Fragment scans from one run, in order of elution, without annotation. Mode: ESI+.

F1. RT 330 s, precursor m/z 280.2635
#mass,RA
55.0549,243
57.0706,216
67.0548,596
69.0705,510
81.0704,964
83.0860,475
93.0702,209
95.0859,999
97.1015,344
109.1014,547
121.1015,220
123.1169,219
133.1013,210
147.1168,214

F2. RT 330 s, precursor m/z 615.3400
#mass,RA
181.0857,247
209.0806,178
211.0964,75
223.0962,999
224.0998,229
237.1111,131
263.1278,156
274.1194,95
275.1248,73
289.1426,265
290.1461,93
297.1475,131
298.1516,62
315.1598,108

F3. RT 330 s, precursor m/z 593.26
#mass,RA
214.9472,302
231.0629,883
232.0663,480
243.0633,184
325.1398,171
326.1443,244
353.1368,243
354.1392,359
507.1982,166
508.2021,576
509.2049,174
562.2106,187
574.2499,180
593.2629,999

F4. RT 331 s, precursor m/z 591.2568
#mass,RA
212.9505,83
214.9474,90
231.0628,423
243.0632,82
257.0791,83
325.1410,124
337.1409,61
353.1363,181
355.1521,74
507.1991,259
543.1996,70
561.2070,91
573.2504,65
591.2567,999

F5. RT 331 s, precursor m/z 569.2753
#mass,RA
181.0858,254
191.0699,65
193.0862,94
205.0858,74
209.0810,201
211.0961,98
223.0964,999
237.1115,114
247.0965,95
263.1276,66
271.1326,79
274.1207,150
275.1275,89
289.1434,230

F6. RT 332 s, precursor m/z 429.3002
#mass,RA
95.0859,375
107.0858,426
109.1015,329
119.0859,361
121.1013,463
133.1013,845
135.0806,999
135.1165,358
147.1168,501
159.1166,316
161.0961,416
175.1117,393
203.1430,607
215.1431,350

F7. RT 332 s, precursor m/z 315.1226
#mass,RA
103.0546,640
131.0493,928
135.0807,283
137.0598,999
148.0518,957
151.0753,118
163.0754,971
165.0548,192
176.0467,547
191.0707,117
195.0806,100
213.0909,193
223.0748,102
253.0854,103

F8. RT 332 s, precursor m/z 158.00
#mass,RA
55.9352,58
74.9382,175
76.9336,79
78.9976,166
92.9486,57
97.0081,318
102.0918,51
106.9923,927
115.9644,489
117.9598,246
125.0028,999
128.9509,83
133.9748,76
135.9455,43

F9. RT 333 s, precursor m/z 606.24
#mass,RA
212.9503,179
223.0963,32
231.0623,62
285.1095,27
299.1255,999
300.1290,246
329.0998,518
330.1032,165
505.1822,30
507.1993,30
521.2145,138
561.2474,27
575.2241,43
606.2386,32

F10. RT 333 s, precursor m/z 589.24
#mass,RA
212.9499,188
231.0630,71
299.1254,605
300.1287,38
313.1046,999
314.1080,86
589.2404,239

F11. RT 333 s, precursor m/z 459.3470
#mass,RA
95.0859,999
107.0858,521
109.1014,705
119.0857,502
121.1015,717
133.1010,599
135.1167,541
149.1325,632
187.1479,608
201.1638,671
203.1429,519
203.1793,682
405.3161,505
459.3471,869

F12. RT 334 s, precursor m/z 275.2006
#mass,RA
55.0186,751
67.0548,414
79.0548,320
81.0704,562
91.0547,329
93.0702,407
97.0652,999
105.0702,600
107.0858,360
119.0857,478
133.1013,647
147.1167,404
149.0961,433
275.2004,587

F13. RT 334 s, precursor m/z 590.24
#mass,RA
231.0626,504
243.0627,112
283.0956,71
299.1251,776
300.1293,150
313.1046,999
314.1082,241
325.1410,76
341.1352,79
353.1356,112
543.1987,69
545.2122,68
559.2318,86
590.2435,228

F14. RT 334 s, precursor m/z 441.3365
#mass,RA
81.0704,114
95.0860,204
107.0858,140
109.1015,164
119.0858,88
121.1014,179
123.0807,146
133.1015,85
135.0804,235
135.1169,115
147.1168,107
151.0754,999
161.1329,91
175.1117,95

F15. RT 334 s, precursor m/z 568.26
#mass,RA
119.0857,63
181.0859,440
182.0894,45
191.0702,101
193.0858,73
195.1020,48
205.0863,82
209.0809,212
211.0966,78
223.0965,999
224.0999,173
237.1119,77
289.1443,42
299.1282,50

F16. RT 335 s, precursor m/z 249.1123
#mass,RA
133.0651,60
161.0961,176
165.0546,91
165.0911,238
179.0704,482
179.1060,105
189.0547,66
195.0651,122
199.0751,59
207.0654,549
207.1011,255
221.1171,200
231.1016,441
249.1121,999

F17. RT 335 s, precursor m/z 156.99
#mass,RA
74.9381,330
78.9976,61
92.9485,101
97.0080,112
106.9923,315
115.9644,999
125.0027,352
133.9747,180

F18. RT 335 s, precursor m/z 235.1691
#mass,RA
57.0706,322
95.0857,12
123.0442,18
179.1065,452
180.1098,30
219.1379,15
235.1690,999

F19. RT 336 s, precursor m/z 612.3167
#mass,RA
181.0864,313
209.0800,54
211.0962,52
223.0963,999
224.1001,44
237.1118,42
289.1423,37
299.1266,66
331.1524,40
357.1690,32
405.2526,29
530.7697,34

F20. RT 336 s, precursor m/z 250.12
#mass,RA
73.0474,357
91.0578,461
165.0546,178
165.0910,438
179.0702,861
179.1060,200
180.0737,214
195.0651,271
207.0653,999
207.1011,507
208.0687,257
221.1171,353
231.1015,673
232.1047,220

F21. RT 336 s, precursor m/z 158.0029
#mass,RA
55.9351,59
74.9381,195
76.9335,95
78.9975,176
92.9484,68
97.0079,318
102.0917,66
106.9922,863
115.9642,567
117.9596,264
125.0026,999
128.9508,69
133.9746,90
135.9700,46

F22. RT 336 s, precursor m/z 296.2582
#mass,RA
57.0706,999
67.0548,271
69.0704,117
81.0703,320
93.0701,107
95.0859,203
107.0856,106
109.1014,282
119.0857,113
123.1166,76
127.1118,434
135.1169,149
153.1269,90
169.1221,268

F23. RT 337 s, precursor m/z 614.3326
#mass,RA
181.0856,385
209.0805,151
211.0962,47
217.1820,23
223.0960,999
224.0999,88
233.2900,22
237.1115,55
277.1448,36
395.3318,25
406.4483,22

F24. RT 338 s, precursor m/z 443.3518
#mass,RA
81.0704,599
95.0860,999
107.0859,439
109.1015,641
119.0859,345
121.1014,600
123.1172,360
133.1013,373
135.1171,397
137.1325,338
145.1014,364
147.1167,400
149.1324,356
161.1324,423

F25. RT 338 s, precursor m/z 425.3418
#mass,RA
64.0184,354
81.0704,474
95.0860,999
107.0860,535
109.1015,678
119.0857,389
121.1013,591
133.1013,461
135.1171,489
147.1167,396
161.1324,400
173.1327,377
175.1483,431
189.1638,874

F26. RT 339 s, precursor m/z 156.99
#mass,RA
74.9381,317
78.9976,50
92.9486,97
97.0080,94
106.9923,278
115.9643,999
125.0027,295
133.9747,179

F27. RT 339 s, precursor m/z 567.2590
#mass,RA
181.0859,399
191.0704,116
193.0859,44
195.1010,25
205.0859,113
208.0730,47
209.0804,147
211.0964,56
223.0964,999
224.1001,70
237.1112,82
289.1430,46
299.1275,97
313.1427,26

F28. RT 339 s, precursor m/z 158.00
#mass,RA
55.9351,61
74.9381,212
76.9335,94
78.9976,160
92.9485,69
97.0080,308
102.0917,72
106.9922,892
115.9643,560
117.9597,285
125.0026,999
128.9508,74
133.9747,103
135.9700,52

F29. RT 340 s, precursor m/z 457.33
#mass,RA
81.0704,522
95.0859,999
107.0860,458
109.1015,549
119.0857,338
121.1014,685
123.1169,361
133.1012,290
135.1170,323
137.1326,483
147.1167,409
149.1326,294
161.1326,308
173.1323,275

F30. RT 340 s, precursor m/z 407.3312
#mass,RA
85.0654,624
95.0860,887
107.0858,876
109.1016,703
119.0858,633
121.1013,804
135.1170,551
145.1011,565
147.1169,562
159.1169,777
161.1322,668
173.1324,686
187.1481,999
201.1638,774

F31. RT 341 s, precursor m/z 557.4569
#mass,RA
67.0549,643
69.0706,551
81.0705,999
83.0861,405
93.0702,379
95.0860,924
105.0704,586
109.1015,522
119.0858,813
123.1174,374
131.0854,418
147.1169,425
161.1325,480
557.4559,579

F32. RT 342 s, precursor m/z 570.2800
#mass,RA
181.0860,539
182.0895,91
191.0704,119
193.0861,52
205.0858,50
209.0810,314
210.0843,52
223.0966,999
224.1001,200
237.1120,74
247.1330,65
274.1202,64
275.1271,71
289.1434,72

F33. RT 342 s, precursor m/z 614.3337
#mass,RA
181.0859,592
191.0699,60
209.0808,215
211.0969,65
223.0965,999
224.0991,73
237.1125,61
247.1325,120
271.1335,69
274.1201,102
289.1432,264
317.1758,104
319.2119,144
335.1893,72

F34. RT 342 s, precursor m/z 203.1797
#mass,RA
81.0705,279
93.0704,210
95.0860,588
105.0703,210
107.0859,382
109.1016,419
119.0859,209
121.1014,318
123.1172,88
133.1014,356
147.1170,576
161.1325,197
175.1483,124
203.1796,999

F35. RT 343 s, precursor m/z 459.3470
#mass,RA
95.0859,434
121.1015,359
135.1169,393
147.1168,360
149.1326,629
161.1328,359
175.1483,464
187.1483,497
201.1639,525
203.1432,539
203.1795,603
405.3157,553
423.3267,362
459.3468,999

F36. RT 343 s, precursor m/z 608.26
#mass,RA
231.0633,520
257.0785,124
271.0953,185
285.1096,166
299.1252,330
507.1978,209
508.2046,114
521.2152,999
522.2189,594
547.2338,145
548.2332,115
561.2466,152
575.2247,250
576.2305,147

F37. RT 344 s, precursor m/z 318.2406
#mass,RA
60.0451,54
109.1010,20
115.0246,12
116.9710,16
118.0412,15
133.1012,13
182.9960,18
192.9791,26
210.9902,562
228.9998,14
234.0052,28
318.2405,999

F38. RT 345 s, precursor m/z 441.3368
#mass,RA
81.0704,655
95.0859,999
109.1014,486
119.0856,350
121.1013,455
123.1170,390
133.1012,528
135.1170,417
137.1325,648
147.1168,489
161.1324,370
187.1482,856
189.1638,374
191.1794,659

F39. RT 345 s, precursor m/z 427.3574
#mass,RA
81.0704,577
95.0860,999
107.0859,862
109.1015,738
119.0858,491
121.1014,705
133.1013,480
135.1169,802
147.1168,490
161.1326,571
163.1481,463
175.1484,593
187.1482,535
189.1633,533

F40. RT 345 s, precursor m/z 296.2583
#mass,RA
55.0186,409
57.0706,398
67.0549,597
69.0706,999
81.0705,789
83.0861,606
93.0704,556
95.0860,739
107.0860,516
109.1016,532
111.0809,269
121.1015,387
135.1170,567
153.1274,908

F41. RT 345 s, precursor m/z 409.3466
#mass,RA
81.0705,560
95.0861,999
107.0860,583
109.1016,729
119.0859,463
121.1015,706
133.1014,433
135.1170,564
145.1013,407
147.1170,406
149.1326,439
161.1324,411
187.1483,468
201.1637,496

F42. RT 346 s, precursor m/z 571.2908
#mass,RA
109.0652,70
181.0862,89
191.0705,48
193.0853,37
208.0731,48
209.0810,204
211.0964,57
221.0807,37
223.0965,999
224.0995,65
227.1066,40
235.1322,41
277.1435,661
278.1472,67

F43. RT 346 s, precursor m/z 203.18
#mass,RA
69.0705,113
81.0704,252
93.0703,128
95.0860,589
105.0702,312
107.0859,325
109.1015,371
119.0858,291
121.1014,273
133.1013,345
147.1169,879
161.1324,193
175.1482,109
203.1794,999

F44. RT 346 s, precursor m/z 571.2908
#mass,RA
109.0652,60
181.0859,95
191.0702,48
193.0863,36
208.0725,36
209.0809,220
210.0842,33
211.0968,47
221.0811,49
223.0965,999
224.0999,208
235.1332,35
277.1434,596
278.1469,176

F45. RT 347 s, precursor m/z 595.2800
#mass,RA
64.0503,116
247.0578,722
248.0612,449
249.0632,94
277.1437,121
278.1472,127
285.1094,473
286.1133,407
299.1251,225
300.1282,212
339.1567,459
340.1602,617
341.1627,149
595.2783,999

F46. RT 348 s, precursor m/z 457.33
#mass,RA
69.0705,730
81.0704,649
95.0859,999
107.0858,509
109.1015,875
119.0858,419
121.1014,613
123.1171,515
135.1168,530
159.1167,347
161.1326,420
189.1274,692
243.1745,350
329.2473,835

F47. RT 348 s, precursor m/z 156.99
#mass,RA
74.9381,314
78.9976,51
92.9485,103
97.0080,86
106.9923,240
115.9644,999
125.0027,274
133.9748,177

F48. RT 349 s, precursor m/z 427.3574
#mass,RA
81.0704,657
95.0859,999
105.0703,490
107.0858,526
109.1015,563
119.0857,426
121.1014,534
133.1014,420
135.1169,530
145.1010,400
159.1168,385
161.1322,467
191.1795,518
201.1637,549

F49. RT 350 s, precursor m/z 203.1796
#mass,RA
69.0705,156
81.0705,288
84.9603,179
95.0860,560
105.0702,789
107.0859,263
109.1015,435
119.0857,397
121.1013,273
133.1013,414
147.1169,986
161.1324,316
175.1481,194
203.1795,999

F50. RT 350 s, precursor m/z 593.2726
#mass,RA
231.0635,74
247.0577,440
247.0806,25
248.0646,20
277.1434,117
283.0941,30
285.1097,395
286.1135,72
299.1249,166
315.1195,20
317.1375,61
339.1573,347
340.1611,34
593.2720,999

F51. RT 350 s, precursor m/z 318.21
#mass,RA
56.9655,76
60.0451,162
125.0980,60
191.9800,72
210.9899,168
318.2115,999

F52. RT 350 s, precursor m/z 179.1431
#mass,RA
55.0550,233
67.0549,836
79.0548,614
81.0704,999
83.0497,352
91.0547,470
93.0704,466
95.0860,888
97.0653,412
105.0703,274
119.0858,408
133.1013,299
161.1325,241
179.1431,734

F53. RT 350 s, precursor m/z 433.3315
#mass,RA
81.0705,191
95.0860,514
107.0859,236
109.1016,294
119.0857,296
121.1015,309
125.0965,310
133.1012,302
135.1169,336
147.1170,382
149.1330,216
175.1486,166
189.1634,362
191.1795,999

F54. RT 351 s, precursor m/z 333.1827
#mass,RA
56.9653,999
107.0867,779
130.0089,690
197.0510,699
206.7740,612
218.1572,674
237.0801,808
239.0979,838
252.0063,652
275.1100,828
324.3468,742

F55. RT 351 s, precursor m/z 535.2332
#mass,RA
167.0704,340
179.0706,200
181.0861,775
191.0704,345
195.1016,377
197.0810,193
205.0860,193
209.0809,722
211.0964,540
221.0809,289
223.0954,216
239.0910,999
269.1162,223
419.1852,594

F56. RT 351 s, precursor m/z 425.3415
#mass,RA
81.0704,658
95.0860,949
107.0858,712
109.1015,699
119.0858,585
121.1014,603
133.1013,814
135.1168,556
145.1013,545
147.1170,675
159.1169,594
161.1325,999
175.1481,588
187.1482,687

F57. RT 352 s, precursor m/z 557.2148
#mass,RA
229.0468,184
243.0637,32
307.0938,28
321.1084,66
485.1555,29
499.1733,199
511.0963,32
511.1730,999
512.1744,156
527.1671,637
528.1720,112
541.1816,105
542.1904,141
557.2144,652

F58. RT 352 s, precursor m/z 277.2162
#mass,RA
55.0550,194
67.0549,278
71.0861,188
79.0548,410
81.0704,441
93.0703,999
95.0859,341
105.0702,193
107.0859,641
121.1014,490
135.1169,519
149.1324,210
235.1692,476
277.2162,180

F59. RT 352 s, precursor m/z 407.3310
#mass,RA
81.0704,576
85.0653,615
95.0860,872
107.0859,674
109.1015,693
119.0857,582
133.1012,748
145.1012,726
147.1168,666
159.1168,860
161.1325,775
173.1325,768
187.1482,999
201.1639,884

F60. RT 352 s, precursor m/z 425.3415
#mass,RA
81.0704,581
85.0653,581
95.0859,999
107.0859,708
109.1015,602
119.0857,612
121.1013,685
133.1012,696
135.1169,530
145.1012,553
147.1168,686
159.1169,602
161.1325,964
187.1482,580

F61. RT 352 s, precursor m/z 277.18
#mass,RA
67.0549,302
69.0705,226
71.0861,188
79.0548,488
81.0704,495
93.0703,999
95.0860,340
105.0702,191
107.0859,610
119.0858,181
121.1014,479
135.1169,508
149.1325,224
235.1692,484

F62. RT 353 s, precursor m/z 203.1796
#mass,RA
81.0704,193
84.9602,153
93.0703,83
95.0860,493
105.0702,204
107.0859,262
109.1015,349
119.0858,223
121.1014,212
133.1013,242
147.1169,544
161.1325,211
175.1483,69
203.1795,999

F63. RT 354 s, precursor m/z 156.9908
#mass,RA
74.9381,312
78.9976,43
92.9486,97
97.0080,76
106.9923,223
115.9644,999
116.9731,24
125.0027,251
133.9748,162

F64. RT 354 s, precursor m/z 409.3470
#mass,RA
81.0704,602
95.0860,999
107.0859,869
109.1015,903
119.0858,446
121.1013,726
133.1012,535
135.1169,490
161.1325,562
173.1326,404
175.1483,486
177.1638,439
187.1482,430
201.1635,409

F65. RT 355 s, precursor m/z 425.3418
#mass,RA
81.0704,677
95.0859,999
107.0858,578
109.1014,718
119.0857,402
121.1013,595
123.1168,365
133.1012,499
135.1170,511
147.1168,490
149.1325,486
159.1168,347
161.1325,691
189.1640,428

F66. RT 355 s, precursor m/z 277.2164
#mass,RA
67.0549,665
69.0705,583
79.0548,641
81.0340,527
81.0704,746
93.0703,999
95.0496,449
95.0859,499
107.0858,640
121.1014,390
133.1012,336
135.1169,357
151.1118,337
277.2159,465

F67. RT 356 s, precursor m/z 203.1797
#mass,RA
69.0705,175
81.0704,481
93.0704,111
95.0860,275
105.0703,352
107.0859,203
109.1016,217
119.0858,330
121.1014,262
133.1013,469
147.1169,871
160.1246,85
161.1326,248
203.1795,999

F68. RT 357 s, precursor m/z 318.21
#mass,RA
63.9919,409
63.9957,927
155.1116,83
212.9097,74
261.0959,74
318.2104,999

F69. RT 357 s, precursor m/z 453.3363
#mass,RA
95.0859,847
107.0860,834
109.1014,724
119.0859,757
121.1014,965
133.1015,825
135.1168,611
147.1169,661
159.1171,737
161.1327,725
175.1484,727
187.1483,923
189.1640,631
201.1639,999

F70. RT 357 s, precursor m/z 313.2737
#mass,RA
55.0550,106
57.0343,300
57.0706,999
67.0549,128
69.0705,165
71.0862,719
81.0704,222
83.0861,193
85.1017,442
95.0860,372
97.1017,100
109.1015,147
123.1170,66
313.2739,109

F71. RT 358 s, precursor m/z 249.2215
#mass,RA
55.0550,489
67.0549,720
69.0705,970
79.0549,374
81.0341,999
81.0704,920
83.0497,478
93.0704,441
95.0496,790
95.0860,557
109.1015,412
133.1015,407
151.1118,736
249.2215,673

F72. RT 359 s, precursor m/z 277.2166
#mass,RA
55.0550,379
67.0549,848
69.0706,730
79.0549,712
81.0341,615
81.0705,946
93.0704,999
95.0496,540
95.0860,566
105.0702,385
107.0859,695
109.1015,415
151.1121,420
277.2166,519

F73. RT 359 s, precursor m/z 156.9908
#mass,RA
74.9382,319
78.9976,35
92.9486,100
97.0081,63
106.9924,175
115.9644,999
125.0028,197
133.9749,173

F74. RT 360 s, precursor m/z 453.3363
#mass,RA
81.0704,495
95.0859,707
107.0859,622
109.1013,643
119.0858,628
121.1013,773
133.1013,590
135.1169,532
147.1167,690
161.1324,499
175.1483,573
187.1481,912
189.1638,563
201.1639,999

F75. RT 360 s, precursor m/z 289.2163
#mass,RA
95.0860,819
107.0859,499
109.1015,782
119.0858,409
121.1014,604
133.1013,433
135.1169,462
147.1168,713
149.1325,999
161.1326,493
173.1327,422
187.1482,512
229.1950,400
243.2106,806

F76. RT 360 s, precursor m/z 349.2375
#mass,RA
64.0657,331
81.0704,262
95.0858,398
109.1015,665
121.1014,424
135.1168,383
147.1168,314
149.1325,312
153.0909,471
161.1323,282
175.1117,277
243.2107,999
271.2054,810
349.2365,357

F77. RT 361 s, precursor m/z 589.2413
#mass,RA
64.0175,136
223.0965,208
299.1252,502
300.1283,32
313.1046,999
314.1082,72
589.2426,102

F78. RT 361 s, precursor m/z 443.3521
#mass,RA
81.0706,530
95.0860,999
107.0860,688
109.1014,931
121.1014,840
123.1171,642
135.1170,921
147.1170,604
149.1329,535
153.0911,545
175.1481,629
177.1638,523
189.1642,684
399.3264,525

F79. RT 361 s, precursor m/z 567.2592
#mass,RA
64.0616,139
119.0857,197
181.0858,458
191.0702,73
195.1014,61
205.0859,56
209.0809,191
211.0956,59
223.0964,999
224.1006,64
233.0804,97
237.0761,174
237.1114,104
299.1274,58

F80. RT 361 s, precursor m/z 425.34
#mass,RA
81.0703,589
95.0859,999
107.0858,705
109.1014,754
119.0857,508
121.1013,683
133.1012,510
135.1169,656
147.1169,492
149.1325,509
161.1324,539
187.1480,466
217.1585,507
322.3098,594

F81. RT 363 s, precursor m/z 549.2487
#mass,RA
167.0703,218
179.0697,233
181.0860,999
195.1022,286
205.0865,358
209.0806,572
211.0958,338
223.0964,842
283.1329,661
295.1330,264
297.1490,473
313.1430,767
325.1431,221
519.2012,299

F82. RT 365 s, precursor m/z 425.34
#mass,RA
81.0704,505
95.0860,999
107.0859,488
109.1015,677
121.1014,545
123.1171,349
135.1169,505
137.1326,354
147.1170,349
149.1326,333
161.1324,368
189.1639,503
191.1797,530
217.1951,349

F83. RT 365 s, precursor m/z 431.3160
#mass,RA
81.0704,255
95.0859,300
107.0859,166
109.1015,264
119.0860,166
121.1014,190
123.1171,999
125.0966,220
133.1014,199
137.0962,157
147.1167,256
151.1122,184
187.1481,162
413.3034,157

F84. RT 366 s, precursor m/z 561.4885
#mass,RA
55.0550,153
57.0707,202
67.0549,658
69.0706,418
81.0704,945
83.0861,412
93.0703,170
95.0860,999
97.1016,274
107.0859,175
109.1015,514
121.1014,227
123.1170,254
135.1169,191

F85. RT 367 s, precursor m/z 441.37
#mass,RA
81.0704,635
95.0859,999
107.0858,539
109.1014,628
121.1014,551
123.1170,392
133.1012,394
135.1169,458
137.1326,474
147.1168,358
149.1325,321
161.1325,335
189.1639,359
191.1796,364

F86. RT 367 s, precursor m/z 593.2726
#mass,RA
231.0628,231
247.0577,268
263.1288,67
277.1434,121
285.1096,999
286.1135,82
299.1253,324
300.1292,37
315.1203,176
316.1234,203
317.1347,97
339.1570,262
561.2466,60
593.2720,883

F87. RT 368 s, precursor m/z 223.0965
#mass,RA
105.0702,59
123.0806,33
133.0648,28
135.0805,174
151.0756,39
153.0909,29
155.9748,34
161.0598,55
165.0911,112
178.0625,186
181.0859,112
191.0706,29
208.0730,220
223.0964,999

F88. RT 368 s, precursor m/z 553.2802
#mass,RA
181.0859,185
191.0703,22
208.0732,57
209.0806,119
221.0816,20
223.0965,999
224.1006,72
227.1072,20
277.1431,270
311.1638,61

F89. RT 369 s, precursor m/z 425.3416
#mass,RA
81.0705,586
95.0860,999
107.0859,605
109.1016,697
119.0858,529
121.1014,723
133.1013,618
135.1170,545
147.1170,568
149.1325,409
161.1325,542
189.1640,468
201.1639,568
203.1796,625

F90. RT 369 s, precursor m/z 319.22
#mass,RA
54.0042,31
60.0451,67
78.0119,38
89.0602,48
107.0862,38
109.1149,34
116.9725,47
182.9954,65
192.9794,68
210.9901,999
229.0008,47
234.0065,83
319.2232,299

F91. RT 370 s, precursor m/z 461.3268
#mass,RA
81.0704,408
95.0860,605
107.0859,711
109.1014,450
119.0857,450
121.1014,999
123.1168,398
133.1012,508
135.1169,494
147.1168,519
149.1328,568
159.1172,517
161.1323,442
175.1475,384

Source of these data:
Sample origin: Euphorbiaceae
Acquired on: Q-Exactive Plus
Preparation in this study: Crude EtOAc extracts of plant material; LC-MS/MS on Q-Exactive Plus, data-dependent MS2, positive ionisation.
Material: plant crude extract
Extract: ethyl acetate
Method: Q-Exactive Plus, ddMS2, positive mode
Setting: New Caledonia
Dataset: New Caledonian Euphorbiaceae part2
